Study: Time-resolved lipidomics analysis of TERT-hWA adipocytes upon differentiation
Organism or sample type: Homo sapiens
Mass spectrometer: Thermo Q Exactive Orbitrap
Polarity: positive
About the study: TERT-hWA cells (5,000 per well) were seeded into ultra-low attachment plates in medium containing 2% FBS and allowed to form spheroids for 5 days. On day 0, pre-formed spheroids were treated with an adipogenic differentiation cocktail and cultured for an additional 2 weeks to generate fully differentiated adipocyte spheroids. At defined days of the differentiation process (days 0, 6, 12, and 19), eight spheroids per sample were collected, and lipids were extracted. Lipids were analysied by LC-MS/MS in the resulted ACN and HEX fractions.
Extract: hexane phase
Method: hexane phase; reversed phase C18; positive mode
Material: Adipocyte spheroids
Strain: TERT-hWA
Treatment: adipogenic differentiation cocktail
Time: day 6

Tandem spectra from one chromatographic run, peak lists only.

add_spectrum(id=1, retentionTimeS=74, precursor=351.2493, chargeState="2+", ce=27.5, mzs=[618.298, 536.784, 438.527, 224.876, 214.108, 164.921, 151.097, 101.060, 97.008, 87.081, 82.946, 80.949, 65.813, 59.050], intensities=[7, 7, 7, 8, 8, 57, 11, 7, 25, 100, 10, 16, 83, 22])

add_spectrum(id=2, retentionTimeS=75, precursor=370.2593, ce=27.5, mzs=[340.268, 328.082, 296.149, 278.111, 250.115, 240.087, 196.866, 164.921, 138.907, 97.006, 82.946, 80.949, 65.989, 65.987], intensities=[11, 93, 27, 69, 15, 38, 24, 22, 20, 40, 27, 95, 100, 20])

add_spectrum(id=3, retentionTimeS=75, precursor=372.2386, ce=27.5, mzs=[359.658, 327.079, 276.822, 253.108, 198.863, 196.866, 140.904, 138.907, 129.055, 97.009, 82.946, 80.949, 60.082, 57.071], intensities=[10, 14, 10, 25, 18, 17, 13, 26, 10, 17, 32, 100, 11, 11])

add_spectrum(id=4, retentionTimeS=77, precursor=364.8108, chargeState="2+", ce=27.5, mzs=[459.586, 408.600, 396.244, 336.305, 306.852, 286.949, 180.895, 164.921, 151.097, 97.009, 97.006, 80.949, 66.006, 66.004], intensities=[4, 3, 3, 4, 100, 4, 7, 30, 4, 7, 4, 26, 18, 18])

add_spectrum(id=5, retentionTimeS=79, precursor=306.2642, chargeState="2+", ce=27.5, mzs=[219.175, 180.895, 164.921, 145.123, 133.123, 107.071, 97.008, 91.055, 88.076, 80.949, 73.066, 71.086, 66.360, 55.055], intensities=[24, 4, 80, 24, 11, 12, 5, 4, 5, 21, 100, 5, 19, 7])

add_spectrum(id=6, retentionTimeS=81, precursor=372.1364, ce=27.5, mzs=[327.079, 253.107, 198.863, 196.866, 174.993, 164.921, 138.907, 98.985, 97.008, 82.946, 80.949, 66.048, 66.046, 60.082], intensities=[44, 14, 17, 17, 12, 15, 11, 14, 37, 23, 66, 100, 17, 13])

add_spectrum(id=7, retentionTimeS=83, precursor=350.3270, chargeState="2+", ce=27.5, mzs=[544.641, 479.135, 390.391, 290.742, 224.877, 222.880, 185.081, 164.921, 151.097, 97.007, 89.060, 80.949, 66.251, 66.249], intensities=[12, 10, 11, 10, 21, 15, 14, 89, 100, 29, 63, 30, 42, 41])

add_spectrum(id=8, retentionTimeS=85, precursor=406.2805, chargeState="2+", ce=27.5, mzs=[772.777, 681.332, 561.075, 327.123, 320.415, 280.838, 254.972, 222.879, 185.081, 164.921, 105.579, 97.008, 80.949, 65.813], intensities=[8, 8, 8, 7, 8, 16, 7, 74, 18, 93, 7, 19, 18, 100])

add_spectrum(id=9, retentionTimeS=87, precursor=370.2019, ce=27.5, mzs=[328.082, 327.078, 277.786, 207.117, 196.866, 182.177, 164.921, 148.193, 144.064, 138.907, 97.009, 97.006, 82.946, 80.949], intensities=[100, 16, 12, 39, 33, 14, 52, 13, 19, 12, 24, 20, 20, 96])

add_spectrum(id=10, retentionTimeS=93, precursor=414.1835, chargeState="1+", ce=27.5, mzs=[369.127, 327.079, 248.229, 239.130, 209.935, 180.895, 164.921, 97.009, 97.006, 90.977, 82.946, 80.949, 66.097, 66.095], intensities=[20, 46, 13, 13, 13, 15, 36, 23, 35, 31, 27, 29, 100, 44])

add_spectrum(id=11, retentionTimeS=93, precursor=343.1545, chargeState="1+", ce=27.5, mzs=[306.852, 297.887, 240.233, 224.877, 222.880, 164.921, 163.076, 158.964, 105.034, 97.008, 90.977, 80.949, 65.996, 65.994], intensities=[8, 3, 5, 10, 3, 37, 100, 5, 40, 10, 14, 47, 18, 15])

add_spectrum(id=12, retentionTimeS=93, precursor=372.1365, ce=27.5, mzs=[349.092, 327.079, 196.865, 174.993, 171.806, 164.921, 155.024, 98.985, 97.009, 97.006, 90.977, 80.949, 66.021, 66.019], intensities=[11, 21, 9, 17, 9, 11, 9, 26, 12, 22, 9, 34, 100, 14])

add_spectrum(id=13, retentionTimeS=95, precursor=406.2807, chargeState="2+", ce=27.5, mzs=[703.406, 604.712, 280.838, 222.880, 210.519, 185.081, 164.921, 129.019, 97.007, 80.949, 66.402, 66.400, 66.399, 66.396], intensities=[13, 11, 23, 89, 11, 30, 100, 16, 35, 31, 18, 24, 86, 15])

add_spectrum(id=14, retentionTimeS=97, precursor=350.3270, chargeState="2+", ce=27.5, mzs=[389.414, 291.765, 224.876, 222.880, 164.921, 151.097, 133.086, 97.008, 89.060, 80.949, 74.097, 71.086, 66.372, 66.370], intensities=[9, 8, 12, 26, 78, 100, 22, 17, 49, 19, 36, 10, 28, 31])

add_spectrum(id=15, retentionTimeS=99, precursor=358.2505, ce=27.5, mzs=[222.880, 215.084, 209.081, 191.070, 164.921, 159.021, 149.024, 97.009, 97.005, 96.922, 91.055, 90.978, 65.937, 65.935], intensities=[10, 9, 11, 7, 30, 3, 58, 9, 6, 4, 100, 4, 14, 19])

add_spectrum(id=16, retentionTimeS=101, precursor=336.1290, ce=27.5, mzs=[336.129, 191.986, 182.021, 164.920, 151.097, 133.087, 97.007, 89.060, 80.949, 73.029, 71.086, 69.997], intensities=[100, 14, 15, 19, 52, 18, 43, 26, 50, 35, 24, 17])

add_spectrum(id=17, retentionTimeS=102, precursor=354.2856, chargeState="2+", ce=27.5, mzs=[243.443, 187.518, 180.895, 158.964, 103.076, 97.008, 90.977, 87.045, 82.946, 80.949, 66.403, 66.401, 66.399, 59.050], intensities=[5, 6, 9, 8, 100, 15, 24, 11, 20, 18, 5, 15, 32, 12])

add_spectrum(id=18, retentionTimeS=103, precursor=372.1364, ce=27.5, mzs=[359.862, 327.079, 326.216, 281.211, 174.993, 173.913, 140.904, 139.893, 98.985, 97.008, 97.006, 90.977, 80.949, 57.071], intensities=[39, 83, 81, 86, 76, 37, 38, 42, 100, 73, 37, 80, 88, 44])

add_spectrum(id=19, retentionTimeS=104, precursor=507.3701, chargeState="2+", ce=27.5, mzs=[309.659, 306.853, 221.139, 177.112, 164.921, 133.086, 131.070, 107.071, 102.068, 97.007, 89.060, 87.045, 85.102, 71.086], intensities=[8, 22, 12, 31, 8, 100, 8, 8, 8, 17, 78, 8, 8, 12])

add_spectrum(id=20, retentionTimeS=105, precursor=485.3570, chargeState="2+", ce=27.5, mzs=[547.333, 421.953, 221.139, 199.126, 177.112, 164.921, 155.099, 149.118, 133.086, 97.008, 89.060, 87.045, 85.102, 71.086], intensities=[10, 7, 9, 13, 44, 15, 15, 17, 98, 30, 100, 19, 16, 20])

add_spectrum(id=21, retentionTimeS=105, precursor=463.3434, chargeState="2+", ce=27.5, mzs=[221.139, 177.113, 155.099, 149.117, 134.090, 133.086, 97.006, 89.060, 87.045, 85.102, 80.949, 71.086, 65.997, 65.995], intensities=[21, 34, 25, 15, 12, 100, 16, 98, 16, 18, 13, 19, 58, 24])

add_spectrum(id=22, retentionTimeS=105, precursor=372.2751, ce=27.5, mzs=[348.076, 327.079, 326.217, 302.828, 281.212, 174.993, 164.921, 98.985, 97.007, 90.977, 84.978, 82.945, 80.949, 57.071], intensities=[32, 81, 85, 33, 52, 68, 51, 87, 91, 100, 33, 34, 78, 45])

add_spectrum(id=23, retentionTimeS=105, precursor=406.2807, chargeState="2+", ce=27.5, mzs=[597.021, 560.152, 434.664, 280.839, 259.154, 222.879, 185.081, 164.921, 97.008, 90.977, 82.946, 80.949, 66.463, 61.828], intensities=[13, 14, 14, 23, 13, 100, 43, 94, 22, 22, 14, 33, 96, 12])

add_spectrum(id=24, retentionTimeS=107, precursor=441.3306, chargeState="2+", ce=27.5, mzs=[221.139, 177.113, 164.921, 158.964, 149.117, 133.086, 97.007, 90.977, 89.060, 87.045, 85.102, 71.086, 66.072, 66.070], intensities=[12, 47, 16, 13, 14, 100, 24, 29, 96, 13, 21, 29, 46, 27])

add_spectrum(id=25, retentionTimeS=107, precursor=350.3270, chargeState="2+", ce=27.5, mzs=[224.876, 222.880, 164.921, 151.097, 133.086, 97.009, 97.006, 89.060, 80.949, 74.097, 71.086, 66.395, 66.393, 57.071], intensities=[29, 23, 90, 100, 18, 11, 13, 43, 14, 14, 18, 14, 56, 11])

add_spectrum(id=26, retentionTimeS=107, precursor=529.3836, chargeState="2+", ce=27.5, mzs=[683.384, 455.763, 345.826, 282.385, 247.464, 199.126, 177.113, 155.099, 133.086, 102.068, 97.007, 89.060, 87.045, 80.949], intensities=[14, 14, 14, 14, 15, 15, 30, 20, 93, 16, 35, 100, 13, 22])

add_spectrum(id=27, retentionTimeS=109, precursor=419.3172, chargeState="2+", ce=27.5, mzs=[224.875, 177.112, 164.921, 149.118, 133.086, 107.071, 97.009, 97.006, 89.060, 87.045, 85.102, 80.949, 71.086, 65.657], intensities=[11, 26, 24, 7, 57, 6, 13, 20, 61, 15, 13, 10, 24, 100])

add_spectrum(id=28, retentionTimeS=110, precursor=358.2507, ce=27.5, mzs=[345.284, 232.909, 222.880, 215.084, 164.921, 149.024, 141.026, 97.009, 97.006, 91.055, 51.945], intensities=[9, 13, 17, 21, 100, 65, 8, 20, 13, 94, 8])

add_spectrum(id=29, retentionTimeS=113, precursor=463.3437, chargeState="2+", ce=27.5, mzs=[199.126, 177.112, 164.921, 149.118, 133.086, 124.081, 107.071, 102.068, 97.007, 89.060, 87.045, 85.102, 71.086, 66.400], intensities=[12, 36, 10, 10, 86, 14, 10, 15, 13, 100, 13, 16, 15, 37])

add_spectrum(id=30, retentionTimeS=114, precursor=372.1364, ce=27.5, mzs=[327.078, 325.761, 280.066, 245.214, 191.957, 174.993, 98.985, 97.007, 90.977, 82.946, 80.949, 65.890, 65.888, 61.937], intensities=[18, 10, 8, 7, 9, 19, 24, 35, 12, 16, 21, 100, 13, 8])

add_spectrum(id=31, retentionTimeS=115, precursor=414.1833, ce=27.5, mzs=[369.127, 327.079, 300.706, 286.741, 253.115, 218.854, 190.096, 164.921, 97.009, 97.006, 90.977, 82.946, 80.949, 53.967], intensities=[34, 83, 21, 23, 23, 21, 26, 37, 48, 100, 38, 43, 41, 21])

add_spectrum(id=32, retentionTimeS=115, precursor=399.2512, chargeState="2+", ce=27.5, mzs=[301.120, 299.162, 231.078, 222.880, 199.073, 164.921, 143.011, 101.097, 97.008, 83.086, 80.948, 65.977, 65.975, 57.071], intensities=[12, 19, 16, 19, 100, 24, 9, 49, 18, 30, 11, 62, 10, 44])

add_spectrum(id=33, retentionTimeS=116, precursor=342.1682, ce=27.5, mzs=[306.854, 301.142, 283.807, 263.969, 164.921, 136.015, 109.898, 97.905, 97.006, 90.977, 80.949], intensities=[6, 100, 6, 6, 25, 6, 8, 7, 11, 9, 35])

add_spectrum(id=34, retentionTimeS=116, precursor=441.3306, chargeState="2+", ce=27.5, mzs=[283.176, 221.139, 199.126, 177.113, 158.964, 149.118, 133.086, 107.071, 97.008, 90.977, 89.060, 87.045, 85.102, 71.086], intensities=[11, 11, 22, 54, 19, 15, 100, 12, 37, 26, 90, 13, 21, 29])

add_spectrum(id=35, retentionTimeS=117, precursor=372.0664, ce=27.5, mzs=[365.694, 327.079, 286.011, 278.700, 269.266, 268.265, 179.170, 174.992, 159.042, 98.985, 97.008, 82.946, 80.949, 77.872], intensities=[40, 100, 38, 42, 56, 43, 39, 45, 37, 73, 89, 58, 61, 42])

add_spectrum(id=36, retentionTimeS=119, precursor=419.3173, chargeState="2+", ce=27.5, mzs=[224.876, 222.880, 221.139, 199.126, 177.112, 164.921, 133.086, 102.068, 97.007, 90.977, 89.060, 85.102, 80.949, 71.086], intensities=[11, 12, 15, 16, 40, 27, 98, 14, 42, 11, 100, 24, 22, 36])

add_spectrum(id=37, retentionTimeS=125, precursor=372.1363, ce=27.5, mzs=[327.079, 199.938, 174.993, 107.967, 98.985, 97.006, 91.058, 90.977, 82.939, 80.949, 65.890, 63.925], intensities=[18, 8, 18, 7, 15, 23, 7, 13, 7, 11, 100, 6])

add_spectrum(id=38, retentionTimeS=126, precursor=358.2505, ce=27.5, mzs=[275.142, 232.909, 222.879, 215.084, 164.921, 149.024, 144.061, 139.067, 135.975, 119.964, 97.008, 91.055, 88.025, 64.893], intensities=[12, 10, 27, 26, 83, 41, 8, 9, 8, 8, 26, 100, 8, 8])

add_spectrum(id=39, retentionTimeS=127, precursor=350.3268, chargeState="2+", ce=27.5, mzs=[224.876, 222.879, 164.921, 151.097, 133.086, 97.008, 90.977, 89.060, 85.102, 80.949, 71.086, 65.998, 65.996, 57.071], intensities=[12, 17, 65, 100, 9, 15, 10, 43, 15, 11, 16, 27, 56, 20])

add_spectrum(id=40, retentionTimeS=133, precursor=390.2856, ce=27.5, mzs=[336.235, 324.745, 321.931, 225.043, 223.065, 138.872, 97.009, 91.975, 90.977, 80.949, 57.004], intensities=[21, 19, 16, 23, 24, 21, 50, 18, 33, 100, 16])

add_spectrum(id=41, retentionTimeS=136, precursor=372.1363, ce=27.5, mzs=[327.078, 303.302, 208.133, 174.993, 127.826, 102.959, 98.985, 97.006, 90.977, 80.949, 78.103, 65.992, 65.990, 50.001], intensities=[33, 11, 13, 19, 12, 10, 33, 27, 32, 12, 11, 100, 22, 11])

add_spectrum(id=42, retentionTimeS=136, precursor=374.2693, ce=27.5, mzs=[366.242, 358.111, 329.211, 306.852, 263.131, 227.128, 187.112, 180.895, 174.993, 164.921, 98.985, 97.008, 90.977, 66.044], intensities=[10, 10, 23, 44, 10, 53, 32, 14, 20, 58, 26, 26, 12, 100])

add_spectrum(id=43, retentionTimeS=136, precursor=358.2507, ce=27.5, mzs=[280.190, 222.879, 215.084, 191.071, 180.895, 164.921, 149.024, 97.097, 97.009, 97.005, 91.055, 80.949, 57.071, 53.982], intensities=[7, 19, 33, 12, 10, 61, 33, 7, 18, 13, 100, 8, 8, 7])

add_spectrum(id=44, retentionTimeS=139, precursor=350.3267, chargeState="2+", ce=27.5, mzs=[224.877, 222.880, 165.076, 164.921, 151.097, 147.065, 119.071, 107.071, 103.040, 97.006, 90.977, 89.060, 71.086, 66.570], intensities=[24, 16, 24, 55, 100, 17, 21, 16, 24, 17, 20, 49, 14, 49])

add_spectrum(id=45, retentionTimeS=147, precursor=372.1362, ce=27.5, mzs=[327.078, 309.833, 271.994, 225.016, 174.992, 164.921, 159.042, 139.966, 114.137, 98.985, 97.008, 90.977, 65.893, 65.891], intensities=[19, 11, 8, 8, 27, 9, 11, 9, 9, 21, 38, 27, 21, 100])

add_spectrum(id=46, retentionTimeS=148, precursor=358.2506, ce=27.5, mzs=[329.659, 232.908, 227.874, 222.880, 220.778, 215.084, 164.921, 159.021, 149.024, 110.132, 97.007, 91.055, 89.090, 59.050], intensities=[8, 14, 6, 51, 7, 32, 100, 8, 31, 7, 25, 77, 6, 7])

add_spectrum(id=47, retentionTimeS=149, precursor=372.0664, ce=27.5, mzs=[338.195, 327.079, 251.001, 174.993, 107.904, 98.985, 97.008, 90.977, 86.907, 80.948, 53.941], intensities=[34, 100, 44, 74, 26, 45, 73, 49, 24, 33, 28])

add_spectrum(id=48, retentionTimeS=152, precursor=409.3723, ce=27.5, mzs=[318.862, 252.051, 251.047, 196.127, 195.123, 164.921, 146.993, 133.086, 102.037, 97.008, 90.977, 89.060, 85.875, 80.948], intensities=[40, 96, 74, 44, 77, 69, 30, 45, 30, 99, 70, 100, 28, 65])

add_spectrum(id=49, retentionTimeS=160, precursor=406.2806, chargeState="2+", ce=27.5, mzs=[370.624, 302.155, 280.838, 259.154, 222.879, 205.563, 185.081, 164.921, 154.267, 105.070, 97.007, 66.405, 66.404, 66.401], intensities=[15, 34, 17, 17, 68, 15, 57, 100, 14, 36, 34, 21, 98, 22])

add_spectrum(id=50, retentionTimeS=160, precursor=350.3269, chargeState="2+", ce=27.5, mzs=[554.200, 224.877, 222.880, 164.921, 151.097, 149.117, 133.086, 107.071, 97.007, 90.977, 89.060, 71.086, 66.572, 57.071], intensities=[6, 14, 17, 58, 100, 9, 15, 13, 11, 17, 54, 8, 39, 8])

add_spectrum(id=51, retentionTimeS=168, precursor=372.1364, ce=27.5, mzs=[345.653, 327.078, 251.000, 174.993, 171.002, 140.038, 133.113, 107.967, 98.985, 97.009, 97.005, 90.977, 80.987, 64.971], intensities=[24, 59, 25, 100, 23, 21, 20, 30, 95, 70, 55, 51, 22, 22])

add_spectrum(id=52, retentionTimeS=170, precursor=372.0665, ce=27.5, mzs=[327.079, 313.314, 174.993, 170.993, 160.104, 98.985, 97.006, 82.945, 78.990, 74.934, 65.994, 65.992, 57.984], intensities=[39, 16, 44, 14, 14, 35, 37, 17, 13, 16, 68, 100, 19])

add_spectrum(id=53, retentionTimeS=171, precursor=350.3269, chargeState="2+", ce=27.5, mzs=[579.733, 224.877, 222.880, 164.921, 151.097, 133.086, 107.071, 97.008, 89.060, 85.102, 80.948, 71.086, 66.571, 57.071], intensities=[6, 19, 15, 41, 100, 15, 6, 10, 55, 15, 6, 19, 35, 14])

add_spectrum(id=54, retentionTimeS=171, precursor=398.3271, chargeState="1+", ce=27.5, mzs=[376.418, 355.041, 338.728, 331.698, 222.880, 218.864, 204.913, 164.921, 149.024, 118.911, 97.008, 90.977, 80.949, 66.946], intensities=[24, 31, 24, 22, 84, 22, 25, 100, 29, 21, 80, 22, 50, 22])

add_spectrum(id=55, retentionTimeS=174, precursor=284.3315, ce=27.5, mzs=[284.332, 280.725, 172.207, 166.917, 164.921, 147.998, 133.086, 97.008, 97.006, 95.086, 90.977, 89.060, 80.949], intensities=[100, 2, 2, 2, 49, 6, 2, 3, 2, 2, 5, 3, 21])

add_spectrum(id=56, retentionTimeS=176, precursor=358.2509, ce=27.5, mzs=[275.141, 263.764, 222.879, 215.084, 179.217, 171.116, 164.921, 159.020, 149.024, 115.839, 104.126, 97.006, 91.055, 90.977], intensities=[11, 7, 37, 41, 7, 7, 100, 9, 35, 8, 7, 22, 83, 11])

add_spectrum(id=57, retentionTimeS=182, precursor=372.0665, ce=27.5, mzs=[327.079, 323.051, 286.011, 283.264, 238.929, 187.126, 184.210, 174.993, 122.044, 98.985, 97.008, 97.006, 91.058, 90.977], intensities=[62, 30, 38, 44, 32, 28, 30, 75, 34, 100, 51, 33, 39, 79])

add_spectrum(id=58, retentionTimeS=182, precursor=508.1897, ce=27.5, mzs=[306.852, 97.008, 97.006, 90.977, 80.949, 66.017], intensities=[88, 100, 42, 58, 53, 49])

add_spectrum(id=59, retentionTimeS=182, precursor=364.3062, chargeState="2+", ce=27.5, mzs=[306.852, 252.051, 179.092, 164.921, 151.097, 119.071, 117.055, 107.071, 97.006, 90.977, 89.060, 66.166, 66.164, 57.071], intensities=[39, 7, 54, 11, 26, 7, 100, 8, 5, 12, 17, 17, 5, 10])

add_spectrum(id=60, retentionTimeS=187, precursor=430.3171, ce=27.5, mzs=[430.323, 311.295, 294.879, 241.107, 226.952, 216.923, 199.060, 181.050, 164.921, 158.964, 97.008, 90.977, 80.949, 71.086], intensities=[6, 22, 12, 5, 53, 4, 4, 8, 10, 99, 12, 100, 18, 4])

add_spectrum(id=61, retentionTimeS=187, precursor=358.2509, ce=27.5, mzs=[341.212, 275.141, 271.146, 232.908, 222.879, 215.084, 209.081, 164.921, 156.128, 149.024, 97.008, 91.055, 65.910, 65.908], intensities=[33, 20, 10, 23, 53, 35, 11, 100, 9, 41, 26, 68, 28, 60])

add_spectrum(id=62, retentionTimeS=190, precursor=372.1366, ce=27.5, mzs=[333.782, 327.078, 286.011, 235.277, 235.050, 174.992, 105.913, 98.985, 97.007, 91.058, 90.977, 82.946, 82.074, 74.906], intensities=[27, 60, 27, 26, 32, 73, 24, 53, 76, 61, 100, 34, 23, 24])

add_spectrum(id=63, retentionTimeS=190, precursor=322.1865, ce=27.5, mzs=[299.062, 231.067, 223.870, 187.097, 171.130, 143.071, 129.055, 99.045, 97.007, 87.076, 80.949, 78.894, 58.921, 51.006], intensities=[64, 29, 33, 41, 38, 38, 43, 31, 100, 38, 61, 25, 28, 27])

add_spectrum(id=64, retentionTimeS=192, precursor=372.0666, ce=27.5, mzs=[327.079, 244.030, 216.122, 195.900, 174.992, 138.091, 105.078, 98.985, 97.006, 91.058, 90.977, 82.946, 65.996, 65.994], intensities=[41, 12, 10, 11, 29, 11, 11, 33, 27, 25, 26, 16, 36, 100])

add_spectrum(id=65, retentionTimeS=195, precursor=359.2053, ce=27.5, mzs=[258.117, 232.909, 222.880, 164.921, 149.024, 97.008, 91.055, 80.949], intensities=[3, 15, 50, 100, 3, 12, 4, 5])

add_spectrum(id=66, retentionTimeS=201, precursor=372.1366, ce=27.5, mzs=[327.079, 271.168, 247.889, 174.993, 164.921, 107.967, 98.985, 97.007, 91.058, 90.977, 80.949, 62.088], intensities=[60, 20, 23, 49, 37, 19, 100, 74, 27, 65, 29, 18])

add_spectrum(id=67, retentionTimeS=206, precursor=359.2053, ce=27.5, mzs=[341.212, 232.909, 227.971, 222.880, 219.993, 164.921, 120.060, 107.933, 97.008, 96.922, 91.055, 80.949], intensities=[7, 25, 4, 63, 4, 100, 4, 4, 19, 6, 4, 6])

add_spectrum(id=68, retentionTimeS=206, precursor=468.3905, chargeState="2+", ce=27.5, mzs=[283.175, 239.150, 216.923, 195.123, 177.112, 149.118, 133.086, 128.954, 107.071, 97.007, 90.977, 89.060, 80.949, 66.547], intensities=[72, 13, 30, 8, 44, 10, 100, 23, 10, 11, 14, 100, 19, 41])

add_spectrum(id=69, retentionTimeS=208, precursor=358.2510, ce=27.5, mzs=[275.141, 232.908, 222.879, 215.083, 191.071, 164.921, 162.831, 149.024, 119.147, 97.007, 96.922, 91.055, 80.949], intensities=[13, 22, 66, 42, 11, 100, 7, 46, 6, 38, 12, 65, 9])

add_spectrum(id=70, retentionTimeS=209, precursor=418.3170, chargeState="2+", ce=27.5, mzs=[744.240, 474.369, 292.866, 282.835, 232.909, 224.876, 222.880, 215.092, 197.081, 164.921, 97.007, 90.977, 80.949, 66.166], intensities=[13, 12, 15, 14, 23, 32, 44, 17, 13, 52, 19, 22, 27, 100])

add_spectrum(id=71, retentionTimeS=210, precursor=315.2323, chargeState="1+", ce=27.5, mzs=[315.271, 315.263, 315.233, 315.202, 315.195], intensities=[1, 1, 100, 1, 1])

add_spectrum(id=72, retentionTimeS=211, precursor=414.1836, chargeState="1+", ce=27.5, mzs=[394.417, 369.125, 360.937, 327.078, 327.060, 220.935, 164.921, 141.152, 100.059, 97.007, 90.977, 82.946, 80.949, 65.894], intensities=[9, 11, 10, 40, 9, 13, 11, 9, 7, 38, 24, 16, 14, 100])

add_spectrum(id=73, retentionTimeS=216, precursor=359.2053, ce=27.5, mzs=[341.212, 240.881, 232.908, 222.880, 199.098, 164.921, 97.008, 96.922, 91.055, 80.949, 66.999, 63.005], intensities=[8, 4, 19, 56, 4, 100, 11, 4, 6, 7, 4, 3])

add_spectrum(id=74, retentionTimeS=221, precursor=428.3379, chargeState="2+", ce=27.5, mzs=[309.279, 232.909, 227.128, 224.877, 221.118, 164.921, 153.092, 135.081, 127.148, 97.006, 87.045, 85.102, 71.086, 65.661], intensities=[13, 17, 12, 17, 25, 17, 15, 12, 10, 18, 78, 78, 100, 71])

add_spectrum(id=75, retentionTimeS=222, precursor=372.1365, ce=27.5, mzs=[327.078, 295.826, 286.010, 269.800, 174.993, 123.142, 98.985, 97.007, 91.058, 90.977, 82.946, 71.922, 63.997, 60.082], intensities=[73, 24, 23, 29, 66, 26, 92, 100, 32, 60, 33, 23, 29, 23])

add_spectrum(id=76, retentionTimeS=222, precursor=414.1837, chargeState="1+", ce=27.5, mzs=[376.170, 344.250, 327.079, 280.041, 262.288, 247.246, 237.951, 158.965, 102.128, 97.007, 90.977, 82.946, 80.949, 73.010], intensities=[25, 23, 100, 25, 22, 24, 26, 37, 30, 74, 75, 34, 72, 21])

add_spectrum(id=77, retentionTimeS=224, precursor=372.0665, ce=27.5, mzs=[327.078, 174.993, 107.968, 98.985, 97.899, 97.007, 91.058, 90.977, 72.004, 70.071], intensities=[100, 76, 32, 90, 28, 64, 42, 65, 29, 26])

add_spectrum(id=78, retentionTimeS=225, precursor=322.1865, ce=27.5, mzs=[187.097, 180.895, 169.164, 157.050, 107.967, 99.009, 97.009, 97.006, 89.060, 80.949], intensities=[100, 37, 28, 87, 40, 30, 39, 60, 35, 74])

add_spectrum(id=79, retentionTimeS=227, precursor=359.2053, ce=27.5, mzs=[333.414, 320.232, 290.866, 232.908, 222.880, 164.921, 149.024, 97.008, 97.005, 96.922, 91.055, 80.949], intensities=[3, 4, 4, 13, 47, 100, 5, 9, 3, 5, 6, 6])

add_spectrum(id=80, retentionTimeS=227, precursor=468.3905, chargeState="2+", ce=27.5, mzs=[283.176, 216.924, 195.123, 177.113, 149.118, 133.086, 128.954, 97.007, 90.977, 89.060, 80.949, 66.409, 66.407, 66.405], intensities=[64, 32, 10, 44, 15, 100, 13, 19, 13, 83, 37, 14, 46, 8])

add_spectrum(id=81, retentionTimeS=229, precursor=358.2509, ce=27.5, mzs=[258.858, 232.909, 222.880, 215.084, 194.129, 164.921, 159.021, 149.024, 140.852, 125.125, 97.008, 91.055], intensities=[6, 23, 50, 26, 5, 100, 10, 39, 5, 6, 17, 78])

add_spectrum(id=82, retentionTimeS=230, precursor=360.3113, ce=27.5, mzs=[232.908, 224.876, 166.917, 164.921, 110.130, 97.007, 91.019, 90.977, 80.949, 58.048], intensities=[11, 49, 28, 100, 10, 38, 9, 14, 22, 10])

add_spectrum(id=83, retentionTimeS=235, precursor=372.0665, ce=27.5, mzs=[327.079, 237.211, 225.264, 174.993, 137.844, 98.985, 97.009, 97.006, 91.058, 90.977, 82.946, 65.996, 63.049], intensities=[21, 8, 8, 31, 8, 26, 18, 17, 8, 13, 15, 100, 8])

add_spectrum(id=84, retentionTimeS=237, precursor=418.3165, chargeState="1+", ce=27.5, mzs=[378.002, 367.237, 290.702, 271.190, 234.157, 233.154, 232.909, 222.880, 198.176, 164.921, 97.009, 97.006, 90.977, 80.949], intensities=[23, 24, 23, 31, 48, 30, 39, 51, 23, 100, 46, 53, 33, 40])

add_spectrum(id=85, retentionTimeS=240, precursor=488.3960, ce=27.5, mzs=[226.952, 216.923, 158.964, 102.128, 97.009, 97.006, 90.977, 80.949], intensities=[15, 29, 26, 100, 6, 3, 22, 17])

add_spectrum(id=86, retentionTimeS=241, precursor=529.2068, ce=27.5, mzs=[409.257, 309.339, 293.173, 271.191, 142.939, 128.954, 128.094, 113.142, 97.006, 80.948, 65.957, 65.955, 58.932, 53.028], intensities=[100, 13, 28, 32, 63, 13, 11, 13, 40, 13, 91, 66, 13, 12])

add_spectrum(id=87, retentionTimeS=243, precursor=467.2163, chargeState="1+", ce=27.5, mzs=[416.027, 409.257, 271.192, 204.842, 164.921, 97.008, 80.949], intensities=[8, 15, 8, 5, 8, 27, 100])

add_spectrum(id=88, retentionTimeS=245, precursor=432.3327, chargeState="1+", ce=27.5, mzs=[429.888, 387.897, 380.970, 380.468, 252.186, 252.168, 221.871, 97.009, 97.006, 65.893, 65.892, 65.890, 61.959, 52.010], intensities=[13, 13, 15, 13, 13, 12, 13, 39, 23, 47, 63, 100, 11, 11])

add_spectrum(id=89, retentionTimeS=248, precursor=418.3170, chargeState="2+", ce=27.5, mzs=[759.701, 282.836, 271.191, 232.908, 229.085, 224.876, 222.880, 164.921, 133.492, 108.366, 97.007, 90.977, 80.949, 65.863], intensities=[8, 17, 23, 15, 8, 11, 13, 38, 7, 7, 33, 9, 11, 100])

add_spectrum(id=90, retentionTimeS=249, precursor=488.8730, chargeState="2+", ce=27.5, mzs=[966.081, 907.604, 861.099, 362.867, 352.839, 294.879, 226.952, 216.923, 158.964, 102.128, 97.008, 97.006, 90.977, 80.949], intensities=[5, 5, 5, 5, 6, 7, 92, 100, 61, 16, 9, 5, 52, 46])

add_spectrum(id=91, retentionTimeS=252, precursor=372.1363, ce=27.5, mzs=[327.078, 286.011, 224.134, 215.874, 174.993, 159.042, 139.138, 120.038, 98.985, 97.008, 91.058, 90.977, 82.946, 52.924], intensities=[41, 47, 29, 30, 85, 36, 31, 30, 100, 77, 55, 63, 52, 28])
